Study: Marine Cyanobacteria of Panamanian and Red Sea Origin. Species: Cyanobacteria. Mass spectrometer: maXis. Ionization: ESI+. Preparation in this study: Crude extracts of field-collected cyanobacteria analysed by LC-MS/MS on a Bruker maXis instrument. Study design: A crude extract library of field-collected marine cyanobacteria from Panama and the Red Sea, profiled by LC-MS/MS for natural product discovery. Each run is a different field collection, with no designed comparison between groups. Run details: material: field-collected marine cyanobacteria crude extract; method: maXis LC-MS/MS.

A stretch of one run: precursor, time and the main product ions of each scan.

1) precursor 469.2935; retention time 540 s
• 237.2205 — 999
• 469.2902 — 538
• 238.2189 — 161
• 259.2053 — 135
• 231.1746 — 132
• 467.3083 — 126
• 260.2043 — 113
• 111.0803 — 99
• 184.0753 — 96
• 343.2226 — 85
• 261.1848 — 71
• 177.9515 — 70
• 149.0236 — 68
• 220.1754 — 68

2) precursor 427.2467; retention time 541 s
• 427.2462 — 999
• 315.1231 — 95
• 184.0741 — 94
• 149.1377 — 74
• 185.1360 — 65
• 137.1316 — 55
• 161.0962 — 53
• 145.1023 — 52
• 301.1402 — 52
• 269.2213 — 47
• 409.3145 — 46
• 307.7105 — 45
• 264.2195 — 44
• 229.1214 — 44

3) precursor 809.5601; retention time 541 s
• 184.0750 — 999
• 807.6569 — 445
• 809.5617 — 441
• 469.2897 — 193
• 185.0768 — 166
• 481.2860 — 123
• 470.2916 — 118
• 355.2178 — 100
• 805.9232 — 100
• 207.8264 — 94
• 427.2695 — 90
• 472.1707 — 88
• 492.3430 — 83
• 271.2254 — 78

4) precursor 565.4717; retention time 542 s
• 184.0732 — 999
• 565.4679 — 731
• 333.1694 — 173
• 563.3303 — 137
• 328.2824 — 126
• 124.9992 — 105
• 313.1796 — 104
• 563.3650 — 100
• 330.2457 — 99
• 185.0771 — 88
• 331.2251 — 86
• 237.2202 — 80
• 247.9395 — 80
• 327.1443 — 80

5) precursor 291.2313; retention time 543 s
• 161.0589 — 999
• 162.0638 — 346
• 133.0650 — 332
• 179.0663 — 222
• 291.2316 — 219
• 155.1377 — 90
• 271.2156 — 88
• 289.2128 — 85
• 219.2174 — 81
• 150.1035 — 79
• 152.1082 — 77
• 289.2513 — 77
• 105.0695 — 74
• 177.1274 — 74

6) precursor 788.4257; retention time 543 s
• 184.0733 — 999
• 788.4268 — 356
• 185.0736 — 92
• 481.2962 — 83
• 124.9999 — 49
• 369.3014 — 49
• 354.3564 — 41
• 406.3056 — 40
• 439.2268 — 40
• 785.3247 — 39
• 343.1035 — 37
• 530.2924 — 36
• 370.2914 — 34
• 785.3884 — 33

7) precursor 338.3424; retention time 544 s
• 336.2538 — 999
• 338.3423 — 803
• 224.1277 — 564
• 321.3156 — 291
• 107.0799 — 179
• 221.1136 — 164
• 128.1069 — 151
• 133.1002 — 149
• 336.3189 — 134
• 319.3008 — 131
• 225.1375 — 119
• 238.2256 — 114
• 291.2404 — 112
• 332.2282 — 110

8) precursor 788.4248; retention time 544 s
• 184.0743 — 999
• 788.4211 — 284
• 481.2908 — 252
• 437.3578 — 90
• 482.2810 — 80
• 433.3492 — 72
• 771.5667 — 68
• 369.2929 — 67
• 185.0739 — 64
• 311.1797 — 64
• 272.2617 — 55
• 306.1290 — 54
• 183.1143 — 54
• 469.3031 — 54

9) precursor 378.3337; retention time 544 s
• 378.3346 — 999
• 363.3103 — 152
• 195.1158 — 128
• 169.1019 — 102
• 360.3532 — 97
• 275.1835 — 76
• 311.1901 — 73
• 361.2736 — 73
• 167.1171 — 67
• 203.0916 — 67
• 271.2388 — 67
• 300.1835 — 66
• 184.0716 — 63
• 161.0604 — 56

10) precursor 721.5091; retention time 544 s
• 721.5059 — 999
• 369.2982 — 303
• 184.0723 — 112
• 378.3309 — 101
• 370.2933 — 70
• 363.1827 — 67
• 337.1061 — 64
• 161.0945 — 62
• 704.5194 — 61
• 379.3369 — 55
• 387.1750 — 51
• 718.4559 — 51
• 174.0679 — 48
• 225.0956 — 48

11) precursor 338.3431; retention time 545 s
• 338.3400 — 999
• 321.3116 — 743
• 336.2595 — 727
• 224.1280 — 724
• 321.2367 — 242
• 319.3000 — 239
• 237.2167 — 232
• 106.0770 — 226
• 304.3038 — 216
• 163.1075 — 206
• 295.2182 — 206
• 265.2552 — 196
• 198.1843 — 189
• 149.1249 — 183

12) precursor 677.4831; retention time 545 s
• 677.4787 — 999
• 184.0734 — 306
• 369.2997 — 195
• 440.3213 — 87
• 365.1383 — 86
• 333.1682 — 78
• 238.2203 — 77
• 391.1847 — 74
• 370.3087 — 65
• 120.0660 — 64
• 337.0947 — 61
• 378.3344 — 61
• 319.2246 — 60
• 674.4004 — 60

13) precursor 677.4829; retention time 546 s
• 677.4797 — 999
• 184.0730 — 148
• 412.7703 — 86
• 333.1692 — 74
• 439.3282 — 73
• 378.3358 — 66
• 674.4982 — 64
• 371.3001 — 54
• 340.7095 — 52
• 365.1325 — 51
• 265.2129 — 47
• 674.4824 — 47
• 335.1452 — 45
• 295.7171 — 45

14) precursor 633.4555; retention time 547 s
• 633.4525 — 999
• 184.0749 — 224
• 333.1675 — 128
• 355.2742 — 93
• 452.7505 — 64
• 462.2023 — 63
• 336.1929 — 59
• 631.4208 — 58
• 277.1597 — 57
• 202.0659 — 53
• 365.1359 — 52
• 630.4088 — 46
• 391.2355 — 43
• 630.4635 — 42

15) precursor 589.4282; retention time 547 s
• 589.4291 — 999
• 353.2654 — 352
• 411.3621 — 275
• 184.0703 — 109
• 133.1000 — 93
• 333.2800 — 88
• 532.3557 — 85
• 311.2509 — 82
• 354.2680 — 74
• 435.8489 — 73
• 507.1969 — 69
• 412.3577 — 68
• 274.1845 — 67
• 531.3404 — 67

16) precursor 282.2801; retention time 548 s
• 282.2784 — 999
• 184.0725 — 448
• 265.2500 — 205
• 142.1277 — 192
• 247.2430 — 155
• 280.2656 — 147
• 257.1257 — 127
• 135.1168 — 110
• 125.1305 — 109
• 163.1532 — 106
• 149.1307 — 104
• 223.2025 — 103
• 137.1389 — 100
• 266.2594 — 97

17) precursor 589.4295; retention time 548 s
• 589.4257 — 999
• 353.2664 — 256
• 184.0730 — 152
• 411.3590 — 124
• 335.1852 — 87
• 311.2653 — 67
• 350.2837 — 61
• 498.8159 — 60
• 377.3026 — 59
• 403.7451 — 58
• 137.1025 — 55
• 412.3579 — 54
• 182.0472 — 51
• 104.1089 — 50

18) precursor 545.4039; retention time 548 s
• 545.4026 — 999
• 237.2213 — 224
• 184.0740 — 194
• 311.2608 — 146
• 307.2616 — 111
• 133.1551 — 89
• 192.1139 — 85
• 138.1022 — 82
• 209.0981 — 80
• 263.2383 — 78
• 392.2590 — 78
• 337.2664 — 74
• 117.0675 — 66
• 259.2057 — 65

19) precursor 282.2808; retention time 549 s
• 282.2780 — 999
• 184.0729 — 697
• 247.2394 — 282
• 243.2335 — 236
• 223.2055 — 222
• 265.2512 — 155
• 109.0988 — 131
• 280.2609 — 117
• 107.0869 — 115
• 184.1747 — 115
• 156.1397 — 111
• 263.2353 — 106
• 170.1543 — 105
• 240.2705 — 94

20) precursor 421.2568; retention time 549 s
• 421.2555 — 999
• 184.0789 — 131
• 227.1261 — 113
• 419.2691 — 106
• 361.2184 — 88
• 274.2289 — 70
• 211.0685 — 67
• 153.0544 — 57
• 363.2515 — 54

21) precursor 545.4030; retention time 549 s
• 545.4012 — 999
• 431.3104 — 103
• 309.2383 — 90
• 137.0642 — 74
• 285.2253 — 70
• 297.2355 — 68
• 299.2022 — 68
• 363.2933 — 68
• 237.2211 — 67
• 159.1165 — 66
• 176.1073 — 66
• 212.9816 — 66
• 253.0799 — 66
• 448.2888 — 66

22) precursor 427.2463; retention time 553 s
• 425.2875 — 999
• 427.2459 — 790
• 197.2256 — 386
• 301.1352 — 228
• 127.1507 — 178
• 133.0611 — 145
• 198.2335 — 116
• 407.3286 — 115
• 184.0696 — 100
• 213.2234 — 100
• 302.1409 — 95
• 412.3240 — 94
• 121.0990 — 93
• 411.3231 — 92

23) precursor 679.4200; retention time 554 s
• 679.4174 — 999
• 184.0733 — 439
• 677.5187 — 204
• 497.4495 — 185
• 185.0747 — 177
• 365.1333 — 61
• 496.4294 — 52
• 546.3024 — 52
• 215.1086 — 48
• 401.2379 — 48
• 371.1893 — 47
• 491.2849 — 46
• 269.1328 — 44
• 178.1231 — 42

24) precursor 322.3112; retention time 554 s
• 322.3096 — 999
• 320.2832 — 190
• 305.2960 — 140
• 303.2674 — 130
• 150.1244 — 114
• 122.0982 — 101
• 126.0916 — 93
• 306.2881 — 78
• 265.2552 — 75
• 138.1163 — 72
• 170.9619 — 71
• 193.1995 — 70
• 204.1448 — 66
• 165.1216 — 57

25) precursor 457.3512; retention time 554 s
• 457.3501 — 999
• 251.2353 — 118
• 438.7938 — 96
• 455.3149 — 87
• 209.1886 — 82
• 455.2705 — 80
• 239.1903 — 65
• 283.7544 — 64
• 223.2187 — 63
• 455.3996 — 63
• 111.0814 — 61
• 171.1154 — 61
• 440.3866 — 60
• 431.4550 — 59

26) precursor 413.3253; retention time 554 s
• 413.3238 — 999
• 411.3246 — 167
• 153.0529 — 134
• 227.1396 — 131
• 145.1008 — 125
• 269.1888 — 117
• 199.1449 — 114
• 375.3070 — 109
• 215.1476 — 106
• 393.3178 — 103
• 135.1200 — 101
• 209.1345 — 100
• 185.1337 — 97
• 283.2375 — 97

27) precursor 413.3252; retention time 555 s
• 413.3231 — 999
• 411.3161 — 131
• 393.3178 — 126
• 153.0521 — 118
• 125.0571 — 116
• 184.0758 — 116
• 394.3222 — 108
• 197.1257 — 105
• 269.1904 — 90
• 213.1586 — 86
• 395.3219 — 82
• 381.3122 — 78
• 399.3208 — 75
• 245.1572 — 71

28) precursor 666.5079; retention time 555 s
• 184.0735 — 999
• 666.5036 — 774
• 481.4268 — 489
• 482.4362 — 171
• 664.4744 — 112
• 251.2372 — 110
• 363.2885 — 104
• 369.3063 — 103
• 551.4474 — 102
• 648.4147 — 99
• 252.2357 — 97
• 421.2606 — 96
• 413.2728 — 93
• 404.8553 — 92

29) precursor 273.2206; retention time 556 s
• 273.2202 — 999
• 271.1845 — 117
• 135.0848 — 65
• 145.0973 — 63
• 188.0830 — 56
• 271.2829 — 56
• 136.0856 — 55
• 107.0837 — 47
• 253.2474 — 41
• 201.1656 — 40
• 144.0929 — 38
• 152.1450 — 36
• 133.1031 — 34
• 165.1233 — 34

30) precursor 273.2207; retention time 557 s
• 273.2195 — 999
• 271.1912 — 170
• 95.0849 — 107
• 147.1158 — 74
• 159.1138 — 74
• 255.1764 — 64
• 189.1313 — 56
• 257.9659 — 55
• 254.9086 — 50
• 271.7169 — 50
• 149.0649 — 49
• 270.2731 — 48
• 114.9460 — 47
• 149.0946 — 46
